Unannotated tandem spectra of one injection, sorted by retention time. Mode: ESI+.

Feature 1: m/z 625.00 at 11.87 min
strong (>30%): 471.3662 554.3710 554.8726 559.1315
medium (5-30%): 98.9848 117.0911 201.0470 279.0938 283.2639 395.2304 472.3701 487.3595 515.3915 523.3604 555.3735 559.4195 560.1322 561.1308 564.6072 577.3663 589.3001 590.5993

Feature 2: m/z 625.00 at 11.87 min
strong (>30%): 283.2639 471.3665 554.3719 554.8736 559.1323 560.1334 561.1309
medium (5-30%): 98.9848 201.0473 267.0002 279.0947 281.0518 284.2674 355.0717 395.2307 472.3693 489.3220 515.3934 523.3611 555.3753 562.1315 590.5986

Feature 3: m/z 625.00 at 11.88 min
strong (>30%): 283.2636 471.3661 554.3715 554.8733 559.1320 560.1330 561.1309
medium (5-30%): 201.0473 255.2327 267.0003 279.0938 281.0522 284.2678 311.2954 355.0705 395.2308 472.3680 494.5668 515.3930 523.3608 555.3740 562.1301

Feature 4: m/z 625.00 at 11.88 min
strong (>30%): 283.2642 471.3664 554.3712 554.8737 559.1325 560.1332 561.1313
medium (5-30%): 201.0470 255.2327 267.0005 279.0946 281.0518 284.2677 311.2958 355.0709 472.3698 494.5668 495.5701 515.3934 523.3610 555.3737 562.1317

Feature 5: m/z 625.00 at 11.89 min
strong (>30%): 283.2639 471.3661 494.5669 554.3715 559.1322 560.1327 561.1308
medium (5-30%): 201.0470 255.2328 267.0002 279.0945 281.0516 284.2678 311.2948 355.0708 472.3690 495.5705 515.3917 523.3607 554.8730 555.3732 562.1302

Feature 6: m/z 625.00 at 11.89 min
strong (>30%): 283.2636 471.3659 494.5664 554.3714 559.1318 560.1323 561.1304
medium (5-30%): 201.0470 255.2326 267.0002 279.0942 281.0515 284.2675 311.2950 355.0709 472.3699 495.5694 515.3918 523.3607 554.8726 555.3749 562.1306

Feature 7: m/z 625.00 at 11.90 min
strong (>30%): 283.2640 471.3661 494.5668 495.5702 523.3616 554.3719 554.8737 559.1327 560.1329 561.1311
medium (5-30%): 201.0474 255.2327 266.9997 279.0943 284.2675 311.2955 427.3405 515.3926 524.3655 555.3754 562.1320 566.6236

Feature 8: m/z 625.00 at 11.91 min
strong (>30%): 283.2636 471.3661 494.5665 495.5702 523.3614 554.3719 554.8735 559.1323 560.1328
medium (5-30%): 201.0469 255.2327 279.0937 311.2950 427.3390 472.3691 483.3697 524.3643 545.3447 555.3743 561.1310 564.6077 566.6240

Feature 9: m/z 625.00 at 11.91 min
strong (>30%): 283.2640 471.3660 494.5668 523.3611 554.3711 554.8736 559.1323
medium (5-30%): 201.0470 279.0944 367.1903 427.3400 472.3698 483.3680 495.5703 524.3643 545.3444 555.3739 560.1332 561.1307 564.6083 566.6239 608.6096

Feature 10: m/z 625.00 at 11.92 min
strong (>30%): 279.0946 283.2644 427.3392 471.3661 494.5667 523.3612 554.3710 554.8730 559.1321
medium (5-30%): 201.0467 367.1894 472.3696 495.5698 515.3918 517.3376 524.3651 555.3751 560.1328 561.1306 566.6248 594.4461 608.6100

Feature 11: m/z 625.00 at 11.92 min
strong (>30%): 201.0471 279.0945 283.2643 367.1902 427.3396 471.3656 494.5665 523.3614 554.3712 554.8737 594.4451
medium (5-30%): 100.0761 117.0912 133.0865 395.2320 472.3705 495.5694 515.3926 517.3353 524.3640 555.3729 559.1315

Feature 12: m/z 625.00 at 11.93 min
strong (>30%): 201.0471 279.0943 283.2640 367.1898 427.3395 471.3658 494.5666 523.3611 554.3708 554.8730 594.4459
medium (5-30%): 100.0760 117.0912 133.0864 310.3119 472.3695 501.3744 515.3926 517.3356 555.3740 595.4501 610.5770

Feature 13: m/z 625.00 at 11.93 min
strong (>30%): 201.0468 279.0943 283.2640 310.3105 367.1895 427.3399 471.3664 494.5676 554.3721 554.8737 594.4461 610.5789
medium (5-30%): 83.0865 95.0859 97.1017 100.0760 121.1017 133.0860 135.1171 275.2742 501.3735 595.4498

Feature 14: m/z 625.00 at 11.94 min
strong (>30%): 201.0472 279.0938 283.2645 310.3110 367.1902 427.3394 471.3658 554.3712 554.8734 594.4459 603.4440
medium (5-30%): 83.0860 95.0862 97.1012 100.0762 121.1018 133.0865 135.1170 275.2745 293.2850 428.3435 610.5776

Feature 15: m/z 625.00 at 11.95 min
strong (>30%): 310.3106 367.1895 427.3399 471.3654 554.3708 594.4456 603.4439
medium (5-30%): 83.0858 95.0857 97.1017 100.0762 121.1017 135.1167 201.0470 275.2739 279.0942 283.2635 293.2844 428.3430 554.8716 559.4193 610.5776

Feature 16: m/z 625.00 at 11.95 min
strong (>30%): 310.3112 367.1892 427.3394 471.3655 603.4443
medium (5-30%): 95.0857 97.1014 121.1020 135.1173 201.0466 275.2740 279.0935 283.2641 293.2846 383.3137 428.3432 515.3923 554.3707 554.8735 559.4183 594.4459 604.4488

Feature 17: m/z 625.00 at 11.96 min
strong (>30%): 367.1897 427.3399 471.3658 515.3922 559.4185 603.4443
medium (5-30%): 97.1019 100.0764 121.1017 133.0869 135.1169 201.0474 275.2743 279.0945 283.2638 310.3112 383.3140 428.3433 554.3711 554.8729 560.4226 604.4482

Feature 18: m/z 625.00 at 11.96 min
strong (>30%): 367.1897 427.3398 471.3661 515.3929 559.4185 603.4443
medium (5-30%): 97.1020 100.0763 133.0869 135.1173 201.0470 279.0947 283.2639 310.3106 383.3137 428.3439 472.3698 516.3963 554.3705 554.8738 560.4226 604.4470

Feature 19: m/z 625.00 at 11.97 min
strong (>30%): 367.1891 383.3135 427.3396 471.3658 515.3922 559.4183 603.4449
medium (5-30%): 100.0759 133.0864 201.0469 279.0940 283.2640 368.1934 428.3428 472.3696 516.3958 554.3700 554.8736 560.4208 564.6100 604.4484 619.4153

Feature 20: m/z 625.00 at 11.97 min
strong (>30%): 367.1892 383.3134 427.3398 471.3661 515.3926 559.4181 603.4440
medium (5-30%): 89.0601 100.0760 133.0867 201.0472 279.0940 283.2637 368.1931 384.3174 428.3433 472.3693 516.3956 554.3715 560.4208 564.6075 604.4481

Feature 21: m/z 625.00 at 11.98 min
strong (>30%): 367.1897 427.3402 471.3662 515.3920 559.4185
medium (5-30%): 89.0606 133.0864 142.9395 201.0471 279.0940 283.2641 368.1927 383.3135 428.3428 472.3695 516.3959 554.3701 560.4220 564.6087 603.4446 604.4481 605.4044

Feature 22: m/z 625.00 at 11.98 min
strong (>30%): 367.1891 427.3395 471.3658 515.3920 559.4186
medium (5-30%): 133.0864 201.0469 279.0940 283.2635 309.2789 316.0826 368.1925 372.1460 383.3132 428.3428 472.3694 516.3965 554.3705 560.4211 566.6223 603.4439 605.4039

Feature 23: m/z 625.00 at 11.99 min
strong (>30%): 367.1896 427.3401 471.3660 515.3920
medium (5-30%): 133.0860 142.9398 201.0471 279.0938 283.2633 309.2790 316.0829 368.1928 372.1454 383.3133 428.3431 472.3695 516.3969 559.4185 560.4213 566.6240 603.4427 605.4046

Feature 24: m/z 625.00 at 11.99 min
strong (>30%): 367.1892 427.3392 471.3659 515.3913
medium (5-30%): 133.0861 142.9393 201.0467 279.0944 283.2632 309.2791 316.0824 368.1930 372.1454 383.3135 428.3423 472.3692 516.3966 554.3694 559.4183 566.6235 605.4056 611.3896

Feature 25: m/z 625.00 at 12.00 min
strong (>30%): 201.0468 279.0943 367.1891 427.3398 471.3655 515.3918
medium (5-30%): 100.0759 142.9386 283.2634 284.2952 309.2794 316.0827 368.1921 372.1458 383.3126 428.3434 472.3695 559.4181 566.6236 605.4056 611.3884 611.7224

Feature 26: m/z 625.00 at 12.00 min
strong (>30%): 279.0938 284.2950 367.1887 427.3392 471.3651
medium (5-30%): 142.9383 201.0465 283.2635 309.2790 316.0829 368.1925 372.1455 383.3131 428.3431 448.2111 472.3675 515.3909 566.6229 605.4053 605.9063 611.3881 611.7238

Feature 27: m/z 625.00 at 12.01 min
strong (>30%): 284.2951 367.1892 427.3392
medium (5-30%): 100.0760 142.9387 201.0467 279.0935 283.2643 285.2985 309.2795 368.1929 443.3347 448.2106 471.3651 515.3917 554.3707 566.6249 583.3917 605.4056 605.9059 611.3882 611.7226

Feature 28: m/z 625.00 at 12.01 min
strong (>30%): 284.2956 367.1898
medium (5-30%): 100.0764 142.9391 201.0469 279.0945 283.2639 285.2986 368.1941 427.3393 448.2120 471.3658 566.6251 583.3926 605.4052 605.9069 611.3894
weak (<5%): 133.0860 309.2797 554.3700 611.7230 617.4625

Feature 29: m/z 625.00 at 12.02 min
strong (>30%): 284.2953
medium (5-30%): 201.0467 279.0942 285.2982 367.1895 427.3395 583.3915 605.4045
weak (<5%): 100.0760 142.9391 283.2639 309.2794 368.1933 443.3340 448.2108 471.3654 554.3694 583.8937 605.9061 611.3900 611.7243 617.4611

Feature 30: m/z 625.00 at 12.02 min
strong (>30%): 284.2952
medium (5-30%): 201.0469 279.0937 285.2985 367.1895 605.4049
weak (<5%): 100.0760 142.9387 283.2642 309.2800 368.1940 427.3392 448.2115 554.3707 583.3918 583.8922 605.9060 611.3885 611.7223 617.4593

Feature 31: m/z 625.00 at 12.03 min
strong (>30%): 284.2955
medium (5-30%): 201.0468 279.0942 285.2986 367.1896 583.3915 605.4053
weak (<5%): 100.0758 142.9392 283.2640 309.2797 368.1927 427.3401 448.2109 583.8940 605.9081 611.3901 617.4598

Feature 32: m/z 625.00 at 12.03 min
strong (>30%): 284.2956
medium (5-30%): 201.0468 279.0938 285.2988 367.1895 583.3914 605.4048
weak (<5%): 100.0765 142.9389 283.2639 309.2801 368.1932 427.3391 448.2112 508.5827 583.8937 605.9080 611.3882 611.7249 617.4609

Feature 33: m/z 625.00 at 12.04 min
strong (>30%): 284.2955
medium (5-30%): 201.0471 279.0938 285.2989 367.1897 448.2117 583.3912 583.8936 605.4052 605.9078 617.4604
weak (<5%): 100.0762 142.9389 283.2634 309.2785 368.1926 383.3143 443.3352 508.5828 584.3962 611.3900 611.7224

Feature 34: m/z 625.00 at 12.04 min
strong (>30%): 284.2953 367.1895
medium (5-30%): 100.0763 142.9386 201.0468 279.0941 285.2983 368.1928 383.3134 448.2112 508.5827 583.3912 583.8936 584.3958 605.4051 605.9063 617.4606
weak (<5%): 309.2795 596.7136 606.4070 611.3890 611.7241

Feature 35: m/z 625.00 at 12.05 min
strong (>30%): 279.0940 284.2956 367.1897 583.3916 583.8937 605.4051
medium (5-30%): 100.0766 117.0916 142.9390 201.0471 285.2985 368.1929 383.3134 443.3349 448.2105 584.3950 588.0302 588.3654 605.9073 611.3907 611.7228 617.4601

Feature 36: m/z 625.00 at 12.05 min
strong (>30%): 201.0463 279.0937 284.2952 367.1896 448.2107 583.3915 583.8932 605.4053 617.4599
medium (5-30%): 100.0763 133.0873 142.9395 368.1921 383.3131 443.3340 573.3568 584.3939 588.0306 597.0513 605.9069 611.3894 611.7233

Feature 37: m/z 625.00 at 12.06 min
strong (>30%): 201.0473 279.0940 367.1892 448.2106 583.3920 583.8932 605.4052 617.4600
medium (5-30%): 100.0765 117.0916 142.9391 284.2956 368.1926 383.3136 566.6249 573.3552 573.6896 584.3946 596.7145 605.9066 606.4074 611.3873

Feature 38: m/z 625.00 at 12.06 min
strong (>30%): 201.0468 279.0940 367.1894 448.2107 583.3920 583.8928 605.4048 617.4605
medium (5-30%): 100.0764 142.9393 368.1929 383.3135 558.6797 559.0154 566.6226 573.3554 584.3952 596.7135 597.0473 605.9081 611.3892 619.4046

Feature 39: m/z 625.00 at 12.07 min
strong (>30%): 279.0942 367.1892 448.2104 583.3913 583.8934 605.4058
medium (5-30%): 100.0761 117.0920 133.0864 201.0468 368.1926 383.3123 544.0039 558.6783 559.0149 566.6233 584.3940 596.7133 597.0476 605.9061 611.3899 617.4590

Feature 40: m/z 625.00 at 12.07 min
strong (>30%): 367.1890 448.2106 583.3918 583.8931
medium (5-30%): 100.0762 117.0915 133.0866 201.0469 279.0940 368.1936 383.3135 544.0038 544.3401 564.6080 566.6230 567.6278 584.3950 596.7142 605.4043 605.9058 611.3878 617.4597

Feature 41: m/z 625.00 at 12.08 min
strong (>30%): 367.1893 448.2100 583.3915 583.8941
medium (5-30%): 100.0760 117.0912 133.0877 201.0465 279.0941 368.1923 383.3133 443.3343 544.0029 544.3388 564.6086 566.6227 584.3939 596.7136 597.0488 605.4050 605.9067 617.4595

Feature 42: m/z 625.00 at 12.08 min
strong (>30%): 367.1898 583.3918 583.8941
medium (5-30%): 100.0766 117.0915 133.0866 201.0466 279.0945 383.3135 448.2108 529.3291 544.0053 544.3387 564.6077 566.6236 573.4348 584.3953 591.3768 596.7153 605.4053 605.9058 617.4603

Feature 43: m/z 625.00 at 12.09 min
strong (>30%): 367.1896 583.3923 583.8941
medium (5-30%): 100.0761 117.0913 133.0863 201.0471 279.0939 383.3131 448.2111 529.3290 529.6616 544.0053 566.6230 573.4343 584.3956 591.3773 596.7151 597.0483 605.4060 605.9055 617.4611

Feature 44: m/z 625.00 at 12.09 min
strong (>30%): 367.1897 583.3922 583.8938
medium (5-30%): 100.0759 117.0913 133.0863 201.0467 279.0941 298.3115 448.2109 529.3297 529.6644 566.6240 573.4344 584.3954 584.8964 591.3763 596.7156 605.4064 605.9076 617.4606 619.4050

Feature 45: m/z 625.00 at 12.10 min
strong (>30%): 583.3922 583.8937
medium (5-30%): 100.0759 117.0915 133.0873 175.1334 201.0468 279.0940 298.3104 367.1897 443.3351 448.2104 514.6536 529.3289 573.4338 584.3951 584.8949 591.3765 596.7148 605.4065 605.9067 617.4600

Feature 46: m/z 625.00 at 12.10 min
strong (>30%): 583.3925 583.8937
medium (5-30%): 100.0759 117.0916 133.0865 201.0465 279.0941 298.3109 367.1895 448.2108 573.4341 584.3959 584.8974 591.3763 605.4061 605.9071 617.4608
weak (<5%): 175.1334 514.6528 514.9877 582.3740 596.7128

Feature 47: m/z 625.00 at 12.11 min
strong (>30%): 583.3925 583.8945
medium (5-30%): 100.0765 117.0912 133.0863 201.0469 279.0939 298.3123 367.1901 448.2111 573.4349 584.3958 584.8973 591.3765 605.4069 605.9063 617.4604
weak (<5%): 89.0602 175.1331 443.3341 514.6523 574.4401

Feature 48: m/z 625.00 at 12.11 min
strong (>30%): 583.3919 583.8942
medium (5-30%): 100.0767 117.0914 133.0867 201.0468 279.0936 298.3116 367.1893 448.2111 537.3766 573.4332 582.3730 584.3952 584.8956 591.3760 605.4052 617.4606
weak (<5%): 175.1335 449.2155 574.4377 605.9067

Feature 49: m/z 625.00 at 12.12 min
strong (>30%): 583.3919 583.8940
medium (5-30%): 100.0759 117.0914 133.0865 201.0468 279.0945 367.1895 448.2111 573.4342 574.4385 582.3745 584.3953 584.8979 591.3756 605.4059 617.4604
weak (<5%): 175.1329 537.3762 596.7134 618.6312 619.4089

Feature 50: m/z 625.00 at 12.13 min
strong (>30%): 583.3920 583.8938
medium (5-30%): 100.0765 117.0912 133.0866 201.0469 279.0945 367.1897 448.2110 573.4341 574.4393 584.3950 584.8961 605.4056 617.4609 618.6312
weak (<5%): 175.1330 449.2138 582.3709 591.3755

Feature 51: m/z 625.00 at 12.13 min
strong (>30%): 583.3926 583.8943
medium (5-30%): 100.0766 117.0915 133.0870 175.1343 201.0469 279.0944 367.1895 448.2112 449.2148 573.4345 574.4377 582.3744 584.3955 584.8963 605.4044 617.4599
weak (<5%): 618.6307

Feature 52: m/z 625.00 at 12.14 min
strong (>30%): 583.3925 583.8940
medium (5-30%): 100.0763 117.0917 133.0867 201.0470 279.0940 283.2643 311.2949 319.3010 367.1898 448.2113 573.4343 574.4403 584.3958 584.8973 605.4058 617.4606 618.6304
weak (<5%): 449.2145

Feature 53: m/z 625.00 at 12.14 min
strong (>30%): 583.3922 583.8942
medium (5-30%): 95.0861 109.1020 117.0914 133.0867 201.0470 279.0942 283.2639 311.2953 319.3002 367.1898 448.2109 522.5982 523.6020 573.4346 574.4390 582.3768 584.3957 584.8970 617.4615

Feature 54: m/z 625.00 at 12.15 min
strong (>30%): 283.2638 311.2956 522.5983 523.6016 583.3926 583.8943
medium (5-30%): 81.0705 95.0858 109.1017 117.0917 133.0870 201.0470 279.0942 312.2978 319.3004 367.1898 448.2113 573.4349 574.4380 584.3959 584.8966 617.4614

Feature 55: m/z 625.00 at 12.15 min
strong (>30%): 522.5983 523.6019 583.3927
medium (5-30%): 201.0471 279.0944 283.2641 311.2953 319.3000 448.2113 524.6049 573.4341 583.8943 584.3959
weak (<5%): 95.0860 109.1017 117.0916 133.0876 284.2667 312.2988 367.1902 574.4384 617.4605

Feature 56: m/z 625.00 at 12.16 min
strong (>30%): 522.5980 523.6016
medium (5-30%): 283.2638 311.2952 448.2114 524.6049 573.4342 583.3925 583.8938 584.3954
weak (<5%): 95.0859 133.0869 201.0471 279.0947 284.2675 312.2994 319.3001 367.1902 522.8293 574.4385 606.3964 617.4606

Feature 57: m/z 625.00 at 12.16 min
strong (>30%): 522.5978 523.6013
medium (5-30%): 283.2639 311.2951 448.2113 524.6050 573.4341 583.3920 583.8944 584.3939
weak (<5%): 133.0874 201.0469 279.0940 367.1904 522.8289 606.3944 606.8970

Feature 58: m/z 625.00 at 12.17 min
strong (>30%): 522.5980 523.6014
medium (5-30%): 283.2639 311.2951 448.2108 524.6046 573.4343 583.3922 583.8943 584.3932 606.3953
weak (<5%): 133.0868 201.0468 279.0943 522.8292 606.8971

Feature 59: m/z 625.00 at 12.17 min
strong (>30%): 522.5980 523.6012
medium (5-30%): 283.2639 311.2951 448.2108 524.6043 573.4342 583.3922 583.8945 584.3908 606.3951 606.8972
weak (<5%): 133.0873 201.0469 279.0946 522.8292 584.8898 607.3981

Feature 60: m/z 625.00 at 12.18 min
strong (>30%): 522.5977 523.6011
medium (5-30%): 283.2636 311.2953 448.2108 524.6044 573.4345 583.3918 583.8943 584.3886 584.8871 606.3953 606.8966
weak (<5%): 133.0861 201.0470 279.0943 522.8290 529.4072 543.3868 587.4137 607.3976

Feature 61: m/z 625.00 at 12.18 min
strong (>30%): 522.5979 523.6013 583.3921 606.3951
medium (5-30%): 201.0474 279.0947 448.2111 524.6052 573.4341 583.8936 584.3868 584.8855 606.8966 607.3984
weak (<5%): 133.0865 283.2636 311.2947 522.8294 529.4075 562.3699 585.3862 614.3827

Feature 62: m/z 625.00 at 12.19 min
strong (>30%): 522.5983 523.6017 583.3928 584.3862 606.3955 606.8976
medium (5-30%): 133.0865 201.0469 279.0943 283.2645 311.2953 448.2114 524.6050 529.4089 562.3697 573.4344 583.8941 584.8851 585.3864 607.3993
weak (<5%): 562.8710 614.3817

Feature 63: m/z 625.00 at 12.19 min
strong (>30%): 522.5981 523.6017 583.3927 583.8941 584.3851 584.8851 606.3953 606.8969
medium (5-30%): 133.0867 201.0472 279.0945 283.2646 311.2956 448.2112 524.6053 529.4083 562.3692 562.8707 573.4343 585.3862 607.3985 614.3823

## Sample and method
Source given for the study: cover crops
This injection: method: UPLC T3 column, positive mode, Q-TOF DIA; material: root exudate; setting: hydroponic
Dataset: CoverCrop RootExudates LCMS/MS DIA
MassIVE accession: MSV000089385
